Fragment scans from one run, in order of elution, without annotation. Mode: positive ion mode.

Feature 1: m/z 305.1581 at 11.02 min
91.034 4
221.101 6
238.952 4
303.106 12
303.149 3
303.240 4
305.157 100

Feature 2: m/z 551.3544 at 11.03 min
142.058 10
259.118 9
265.962 11
282.280 10
455.214 9
464.519 9
465.246 10
481.259 15
482.264 19
492.537 9
502.770 9
503.264 10
508.274 11
508.523 9
519.317 10
548.615 15
549.292 9
551.355 100

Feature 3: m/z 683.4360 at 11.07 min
221.086 9
349.898 5
362.926 7
423.265 5
429.082 6
455.307 5
533.362 5
614.348 7
637.627 5
642.425 7
666.447 7
666.635 5
677.693 6
679.431 6
679.513 5
680.511 5
681.511 6
683.432 100

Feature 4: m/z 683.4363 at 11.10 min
226.955 13
311.215 10
395.254 11
429.099 8
439.510 10
444.086 11
524.387 9
539.868 9
549.365 10
609.406 9
613.346 11
642.249 9
666.425 9
677.947 9
680.437 11
681.346 9
681.440 8
683.434 100

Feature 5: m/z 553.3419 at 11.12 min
158.963 4
236.053 4
259.179 3
360.800 4
441.004 4
441.216 13
442.221 12
493.538 3
497.279 100
498.281 38
499.290 10
500.288 3
538.306 3
550.626 8
551.357 37
551.653 6
551.837 7
553.346 8

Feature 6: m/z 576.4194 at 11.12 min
226.954 12
251.048 18
307.106 40
308.104 18
363.170 89
364.176 13
407.202 15
419.232 19
420.236 20
475.297 84
476.301 18
520.355 100
521.359 45
522.368 15
574.320 13
574.415 18
574.458 11
576.416 22

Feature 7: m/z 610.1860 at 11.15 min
147.060 12
158.965 10
221.085 63
240.097 13
266.995 41
281.051 37
282.314 11
285.010 19
299.062 17
355.070 100
357.067 18
384.961 11
415.031 15
520.571 21
577.112 12
607.388 12
608.671 14
610.182 67

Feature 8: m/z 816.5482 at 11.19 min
157.103 5
208.141 8
416.266 5
435.038 6
505.320 6
621.406 8
677.788 7
750.558 5
770.907 5
780.013 10
780.281 10
786.323 6
795.127 6
813.603 7
813.957 5
814.538 6
814.822 7
816.539 100

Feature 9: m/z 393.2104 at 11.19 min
95.878 4
103.038 5
120.987 4
149.025 6
158.965 8
183.101 4
194.096 5
226.957 4
227.194 6
256.057 4
284.289 6
315.158 4
326.872 4
327.927 4
329.211 4
391.148 4
391.192 5
393.207 100

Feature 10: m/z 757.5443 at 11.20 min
115.093 11
226.950 25
403.262 12
435.285 13
549.873 11
611.410 11
707.127 11
743.006 12
745.904 11
754.005 26
754.254 15
754.509 40
754.751 25
755.008 12
755.446 30
755.499 24
755.841 15
757.543 100

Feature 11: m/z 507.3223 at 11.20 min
112.054 13
127.107 15
167.094 11
253.063 16
254.282 10
266.275 10
282.316 15
437.236 38
442.299 16
469.328 22
470.327 14
472.249 11
495.268 11
504.327 10
504.513 15
505.337 19
505.509 10
507.323 100

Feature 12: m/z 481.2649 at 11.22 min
144.041 8
150.025 7
173.071 6
209.038 6
215.116 5
226.942 5
228.227 8
243.936 6
254.286 5
257.275 6
313.091 6
344.132 5
352.930 6
415.304 7
441.299 16
478.281 7
478.411 7
481.261 100

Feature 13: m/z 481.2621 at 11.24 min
137.130 8
157.027 7
158.968 6
228.246 9
244.936 8
256.268 6
343.207 7
411.235 11
419.217 6
435.335 6
441.299 10
442.306 12
478.273 9
478.522 7
478.695 7
479.259 14
479.506 6
481.261 100

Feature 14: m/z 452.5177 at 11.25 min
139.074 4
155.144 4
175.012 4
228.271 4
246.124 4
246.987 4
254.145 5
315.170 4
315.244 5
354.935 4
383.181 4
384.198 4
395.333 4
412.993 4
436.493 4
441.937 4
450.503 6
452.520 100

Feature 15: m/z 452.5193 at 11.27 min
133.095 8
178.095 8
191.174 7
202.093 8
228.269 9
254.280 7
255.300 8
256.310 10
287.156 6
314.008 6
359.961 8
381.153 7
381.316 7
385.173 6
413.259 7
452.518 100

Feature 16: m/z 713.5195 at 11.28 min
235.161 8
238.813 8
259.175 10
295.204 9
311.706 8
380.240 8
408.764 8
427.788 11
438.291 10
507.166 8
648.411 11
669.042 8
686.904 10
687.262 9
710.581 8
710.864 9
711.429 35
713.515 100

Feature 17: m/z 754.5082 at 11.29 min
226.953 53
265.958 21
345.222 18
362.927 18
562.711 17
607.384 22
708.065 18
709.395 18
711.373 21
716.185 18
727.070 18
728.090 19
745.284 29
745.468 18
750.498 24
752.470 18
752.527 21
754.503 100

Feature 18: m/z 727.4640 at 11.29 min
122.095 6
166.099 6
228.955 8
237.149 6
252.871 7
343.888 6
456.826 9
483.299 6
483.386 6
530.405 7
547.337 6
554.377 8
685.431 12
686.440 11
687.076 7
709.469 7
725.457 17
727.461 100

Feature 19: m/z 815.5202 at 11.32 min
173.121 11
226.957 18
292.707 11
379.251 10
382.245 9
591.405 10
622.434 10
651.450 11
754.004 10
754.113 10
765.304 10
774.299 10
783.302 10
784.919 10
785.727 10
806.154 12
811.071 11
815.511 100

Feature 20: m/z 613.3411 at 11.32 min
122.093 12
184.889 7
226.949 23
281.061 8
299.057 7
340.050 8
341.056 8
355.068 8
356.061 10
416.040 9
455.278 8
577.543 7
594.412 9
609.370 9
611.187 11
611.346 16
611.442 14
613.339 100

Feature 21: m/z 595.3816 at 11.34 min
130.996 11
173.079 11
200.144 12
226.954 60
233.100 10
287.143 10
294.934 12
430.919 11
464.517 11
496.385 12
509.273 14
525.286 26
526.284 13
553.447 11
554.433 23
556.469 13
592.382 15
595.381 100

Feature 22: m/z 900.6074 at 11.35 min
158.961 43
226.950 100
233.178 46
294.942 40
362.925 51
461.291 43
469.311 41
538.250 57
550.921 40
625.265 82
672.440 41
741.256 40
816.534 40
816.781 46
889.600 40
897.700 50
898.620 42
898.742 52

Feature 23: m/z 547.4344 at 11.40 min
149.100 5
166.089 4
171.063 4
235.173 4
273.066 4
291.192 13
347.959 4
376.395 4
465.246 4
471.051 5
481.246 17
506.572 4
529.387 5
544.542 11
545.359 5
545.549 9
545.604 4
547.431 100

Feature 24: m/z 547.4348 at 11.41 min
121.059 3
134.089 3
135.086 2
158.960 2
171.139 3
250.873 2
252.876 2
271.202 2
291.192 17
292.199 3
324.325 2
369.974 2
388.009 3
481.256 7
544.533 4
545.357 7
545.544 5
547.431 100

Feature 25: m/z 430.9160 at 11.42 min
149.027 8
158.964 17
161.016 6
177.115 7
184.886 7
226.950 100
227.957 7
228.139 6
230.013 6
320.856 6
345.155 6
362.926 12
428.240 6
429.130 6
429.234 6
429.281 7
429.314 34
429.361 8

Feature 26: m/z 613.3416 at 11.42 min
135.007 13
158.962 10
178.988 11
269.294 10
283.313 19
287.000 10
295.936 11
301.173 10
313.277 12
356.066 10
441.299 11
475.958 10
479.398 10
557.341 10
610.357 15
611.333 12
611.390 11
613.337 100

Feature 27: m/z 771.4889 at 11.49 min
158.964 19
226.950 50
235.186 14
362.926 28
430.909 47
498.901 55
566.886 23
620.897 13
635.404 13
657.841 13
702.864 16
746.514 17
754.007 15
754.245 19
754.755 40
757.307 16
768.760 34
771.485 100

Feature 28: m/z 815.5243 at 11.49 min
215.146 9
226.956 19
430.913 13
447.293 9
504.342 11
539.456 9
566.889 11
730.876 10
748.158 11
779.538 14
779.780 20
780.030 12
780.278 9
795.276 10
802.041 15
811.266 10
812.573 9
815.513 100

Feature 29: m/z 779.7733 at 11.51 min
142.938 13
226.951 12
380.754 11
399.925 10
403.284 11
418.952 10
528.891 10
607.405 10
646.434 12
651.431 10
744.891 10
757.508 11
765.302 18
765.907 10
766.114 18
766.300 10
777.521 11
779.777 100

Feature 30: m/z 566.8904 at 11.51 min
111.117 13
158.963 32
226.951 100
265.961 17
294.941 27
297.985 15
362.926 46
429.349 12
430.915 52
476.182 15
482.321 13
510.555 16
511.556 12
522.559 45
523.568 13
530.829 18
565.274 12
565.353 24

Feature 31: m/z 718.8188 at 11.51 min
158.964 16
226.951 13
375.240 11
407.953 11
546.362 11
552.894 11
562.383 19
611.915 11
648.412 15
650.426 14
678.269 13
707.670 13
707.882 11
715.388 15
715.425 36
716.790 15
716.866 14
718.815 100

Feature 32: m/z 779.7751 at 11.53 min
145.125 9
226.953 12
430.918 10
439.143 10
526.350 10
606.373 12
651.451 11
743.505 10
744.575 9
754.776 10
755.290 9
765.442 10
765.508 17
765.717 15
767.289 10
776.878 15
777.443 15
779.772 100

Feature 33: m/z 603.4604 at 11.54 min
138.092 8
164.919 13
165.014 8
173.080 9
208.139 12
223.174 8
226.950 25
229.145 8
263.206 9
293.218 11
362.923 12
401.933 16
520.961 8
523.558 8
600.571 7
601.319 11
601.359 13
603.463 100

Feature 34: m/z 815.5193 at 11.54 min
158.961 17
226.951 16
313.209 13
480.683 13
681.445 15
744.488 13
754.541 14
765.928 13
779.775 19
780.028 22
784.943 15
786.133 19
811.521 14
811.569 18
812.466 16
812.534 19
813.564 16
815.511 100

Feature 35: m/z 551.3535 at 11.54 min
133.086 7
166.087 8
226.951 8
284.293 7
299.347 8
331.180 8
376.833 8
467.256 14
470.216 13
481.260 26
492.549 14
497.465 7
503.240 10
508.342 14
508.541 11
544.354 9
549.522 8
551.356 100

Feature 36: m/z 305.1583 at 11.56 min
158.963 3
239.932 3
247.932 4
281.054 3
303.104 5
303.141 11
305.158 100

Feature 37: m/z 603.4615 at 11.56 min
129.004 5
129.986 9
207.101 5
230.935 5
265.963 6
282.320 5
291.190 5
311.134 5
324.323 5
336.263 5
401.937 6
433.170 5
469.927 5
583.438 5
601.352 6
601.453 8
601.479 8
603.459 100

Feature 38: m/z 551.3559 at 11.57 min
168.009 8
171.046 8
225.150 7
228.950 8
229.957 7
237.131 8
254.283 11
265.966 7
282.319 14
419.262 8
481.258 28
482.268 10
492.550 13
519.803 7
530.393 10
531.351 9
549.579 9
551.352 100

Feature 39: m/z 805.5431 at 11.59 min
158.966 27
226.950 100
265.968 42
362.928 35
430.913 51
452.298 27
460.312 26
498.902 35
504.333 26
710.955 26
768.497 27
788.040 29
790.528 27
790.787 38
791.044 26
791.280 32
803.582 29
805.543 56

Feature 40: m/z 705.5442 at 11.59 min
158.966 16
226.950 94
384.252 12
427.322 12
430.912 52
469.919 17
498.894 15
551.324 13
566.891 18
567.893 13
626.912 18
634.864 13
635.372 15
641.613 14
664.452 15
702.862 14
703.086 13
705.542 100

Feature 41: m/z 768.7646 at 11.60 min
226.951 100
430.916 26
498.900 44
499.899 17
540.117 15
566.888 21
580.154 16
634.868 29
707.071 15
756.884 25
763.775 15
765.308 22
765.477 20
765.560 18
765.908 28
766.219 15
766.487 18
766.541 17

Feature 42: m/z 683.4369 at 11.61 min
105.071 4
112.073 4
201.138 4
226.950 6
315.699 4
349.897 4
418.267 4
419.216 4
429.097 4
469.923 4
485.283 4
570.852 4
584.884 4
613.395 4
635.396 4
649.409 4
680.453 4
683.429 100

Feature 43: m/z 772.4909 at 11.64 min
108.083 38
158.963 30
213.217 14
226.951 100
247.847 15
362.924 30
430.910 75
498.899 33
566.893 29
634.871 24
658.413 15
666.445 21
702.866 14
737.304 18
756.909 15
768.767 18
769.395 14
772.492 90

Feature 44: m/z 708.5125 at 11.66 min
189.091 8
427.326 7
439.204 22
440.207 13
495.265 100
496.269 33
497.271 7
511.838 6
551.327 50
552.329 22
553.327 10
607.396 13
608.392 9
663.453 65
664.453 28
665.456 11
706.549 8
708.511 61

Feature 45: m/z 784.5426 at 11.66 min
107.073 12
122.056 6
122.096 100
123.097 17
125.104 7
158.963 6
226.952 11
243.940 10
362.928 8
583.901 8
679.449 6
684.654 6
704.522 6
763.819 6
768.877 6
769.250 7
781.528 7
782.824 8

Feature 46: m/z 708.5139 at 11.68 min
383.139 2
439.202 15
440.207 3
495.267 65
496.270 19
497.274 4
551.328 28
552.331 13
553.336 3
607.389 13
608.391 8
609.400 3
663.454 56
664.459 36
665.458 8
705.533 3
706.551 2
708.514 100

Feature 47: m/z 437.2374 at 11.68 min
184.882 5
226.961 5
233.076 5
252.868 5
300.975 5
322.201 8
332.732 7
352.390 5
371.173 6
380.226 5
384.378 5
423.396 5
433.207 5
434.204 6
434.295 9
435.228 6
435.289 5
437.235 100

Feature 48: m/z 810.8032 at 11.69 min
129.092 4
148.111 5
150.128 100
151.132 13
215.146 5
226.954 8
325.874 4
335.249 5
362.931 4
401.938 5
537.907 5
607.376 5
657.929 5
685.427 5
694.559 4
780.277 7
781.518 5
808.544 8

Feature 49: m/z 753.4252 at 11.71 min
94.089 12
159.004 9
186.177 6
227.007 21
230.204 6
582.866 5
604.516 5
616.190 6
621.609 7
683.604 6
685.231 6
685.606 100
686.607 55
687.615 14
709.557 5
736.461 7
737.087 6
751.700 11

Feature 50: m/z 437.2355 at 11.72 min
184.935 61
204.135 93
231.156 76
233.030 71
252.940 100
302.051 71
302.218 59
320.949 58
353.165 64
434.392 85
435.464 66

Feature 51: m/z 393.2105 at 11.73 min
121.015 41
149.073 34
159.005 100
166.121 36
227.008 50
255.084 34
315.676 43
325.111 35
325.136 53
333.254 50
335.263 35
346.875 34
371.705 44
386.145 44
390.357 23
391.251 39
391.280 84

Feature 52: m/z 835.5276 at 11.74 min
159.004 9
171.100 6
173.121 100
174.126 9
227.007 22
363.014 8
431.023 9
499.022 5
567.024 10
635.035 9
703.034 9
709.642 6
781.734 5
791.453 6
811.752 5
816.518 5
816.999 12
817.505 11

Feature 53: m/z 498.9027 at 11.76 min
90.997 7
159.004 16
227.006 100
267.027 7
295.011 8
297.068 9
347.333 7
363.014 22
418.488 7
431.028 7
433.499 9
442.334 7
456.441 7
463.376 7
495.689 21
495.763 6
496.450 8
496.690 10

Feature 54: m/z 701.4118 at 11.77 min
119.117 12
159.001 35
227.007 100
243.220 12
295.007 16
322.222 12
363.013 43
431.021 81
499.019 26
509.453 13
533.488 12
539.981 12
567.029 19
568.016 16
569.030 12
665.134 12
699.746 13
699.805 13

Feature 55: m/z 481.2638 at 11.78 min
130.029 55
179.049 68
205.162 68
209.098 62
211.205 63
311.231 68
363.034 54
391.324 57
419.438 72
423.337 54
436.236 55
441.435 97
441.474 60
442.440 66
463.417 65
478.438 100
478.929 62
479.409 62

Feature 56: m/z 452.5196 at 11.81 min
195.113 100
212.214 69
214.263 65
273.077 85
316.364 87
327.145 67
369.207 78
378.195 76
382.336 67
385.206 64
393.240 56
450.277 73
450.346 76
450.966 73

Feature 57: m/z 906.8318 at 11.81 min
158.975 28
208.168 12
226.971 100
243.108 14
245.118 19
362.956 17
430.945 21
445.832 12
497.370 11
498.945 12
519.901 13
634.927 13
702.925 18
771.936 13
889.674 17
903.645 21
904.650 19
904.853 12

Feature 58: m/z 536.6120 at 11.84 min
122.122 38
130.016 65
227.003 63
256.318 77
266.021 100
284.349 38
301.284 35
320.209 43
363.018 42
403.206 37
427.330 41
453.294 47
459.044 49
493.679 45
520.628 36
533.430 36
534.443 42
534.675 98

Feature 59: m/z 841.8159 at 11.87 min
227.054 100
266.077 20
363.091 18
431.108 25
499.127 15
567.142 26
635.158 17
703.177 35
704.184 23
771.191 17
805.393 24
805.474 13
805.650 22
827.416 18
827.668 33
839.068 16
839.219 18
839.387 15

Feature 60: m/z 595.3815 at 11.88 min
155.198 26
156.142 26
166.179 28
184.971 26
227.053 58
252.988 28
293.096 25
295.063 27
331.211 27
363.084 38
492.766 41
525.521 100
529.781 26
555.703 30
561.613 30
592.603 34
592.856 36
593.654 61

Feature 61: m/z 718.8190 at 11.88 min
172.188 45
197.227 41
227.051 69
312.072 39
424.457 40
448.091 46
504.383 45
635.148 44
650.738 41
676.037 43
691.298 42
707.786 81
707.990 42
715.753 64
716.193 45
716.591 40
716.779 67
717.113 100

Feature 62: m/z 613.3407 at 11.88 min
108.129 100
200.210 49
237.218 50
301.314 36
330.386 34
345.169 37
402.168 37
431.462 55
442.502 44
452.034 36
455.698 50
457.940 39
520.806 34
544.530 37
609.954 55
610.783 37
611.603 56
611.755 47

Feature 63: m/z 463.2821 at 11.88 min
121.041 38
144.105 33
159.037 39
167.794 25
219.188 26
227.056 100
295.086 31
329.268 26
375.175 27
389.396 29
391.331 29
393.382 50
415.379 29
419.497 26
441.866 43
452.491 33
458.477 33
460.529 29

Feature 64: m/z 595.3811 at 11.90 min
147.097 32
159.001 54
169.126 39
174.133 31
199.145 28
213.161 31
227.001 100
243.165 27
257.203 29
262.158 28
363.008 31
388.949 28
390.946 32
431.009 44
525.409 84
526.405 40
592.570 35
593.523 36

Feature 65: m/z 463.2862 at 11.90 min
113.120 33
121.015 42
227.007 100
254.265 39
257.018 35
287.207 38
297.152 40
303.207 84
331.290 36
355.272 44
373.290 43
393.297 43
431.007 63
461.261 36
461.362 40
461.405 43
461.433 35
463.284 44

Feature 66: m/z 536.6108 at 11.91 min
141.079 72
159.021 57
214.150 72
226.999 100
229.142 64
257.177 68
266.023 92
269.022 64
272.178 58
309.076 61
320.272 63
334.213 75
397.808 58
402.402 57
504.929 71
533.488 59
534.676 70
536.613 66

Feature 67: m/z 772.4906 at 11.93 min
95.087 20
139.073 22
158.964 43
226.951 100
359.244 17
362.927 52
366.744 17
430.914 74
498.896 56
501.102 20
566.883 34
686.102 18
702.843 19
756.886 23
768.521 27
769.771 20
770.865 21
772.491 52

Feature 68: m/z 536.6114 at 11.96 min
227.966 9
239.048 9
254.275 9
265.962 10
266.962 10
271.130 11
284.295 14
354.994 10
425.869 10
439.255 11
500.275 10
508.540 17
533.178 9
533.361 10
533.549 13
534.342 9
534.569 17
536.610 100

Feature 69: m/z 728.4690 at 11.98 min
150.161 15
227.003 19
242.984 13
320.930 14
446.389 15
532.974 15
626.616 13
660.568 23
675.067 14
678.391 14
685.588 100
686.592 21
687.197 15
717.724 16
722.676 16
724.850 16
725.609 27
726.652 14

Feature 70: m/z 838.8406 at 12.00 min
158.998 16
223.196 14
227.001 100
281.914 16
335.967 14
339.959 15
341.300 17
431.004 26
499.014 20
567.008 29
577.493 18
665.585 16
702.300 15
703.012 46
771.650 15
805.969 18
819.731 14
834.138 14

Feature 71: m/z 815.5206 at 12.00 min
150.164 44
227.000 100
480.918 48
544.500 57
625.908 48
645.566 46
704.116 49
728.047 45
763.018 46
766.083 48
767.693 55
779.913 46
780.454 63
799.591 47
802.661 49
808.639 50
812.852 66
812.959 66

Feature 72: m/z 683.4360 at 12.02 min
158.992 86
178.157 55
224.011 56
226.999 68
271.211 62
310.993 53
326.375 52
363.309 54
389.320 52
428.367 63
496.374 53
617.548 55
635.017 53
663.590 75
664.329 56
679.566 76
681.445 52
681.589 100

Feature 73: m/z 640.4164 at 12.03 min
63.021 24
136.139 48
252.937 25
271.192 25
374.984 29
396.258 26
441.037 28
453.391 25
492.655 26
511.665 26
513.379 25
556.989 27
569.429 79
570.448 33
571.451 28
591.422 27
602.735 25
637.545 100

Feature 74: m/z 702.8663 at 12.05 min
118.999 14
158.998 35
186.163 14
227.000 100
243.204 13
363.004 53
408.355 14
431.008 66
470.032 15
499.009 22
567.014 27
577.487 18
620.035 15
637.565 24
648.587 14
674.377 12
686.788 12
699.683 12

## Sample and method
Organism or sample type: Cyanobacteria
Mass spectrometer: maXis
Preparation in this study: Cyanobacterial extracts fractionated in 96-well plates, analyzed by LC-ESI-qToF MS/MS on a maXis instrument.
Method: LC-ESI-qToF MS/MS, maXis
Dataset: Cyanobacteria
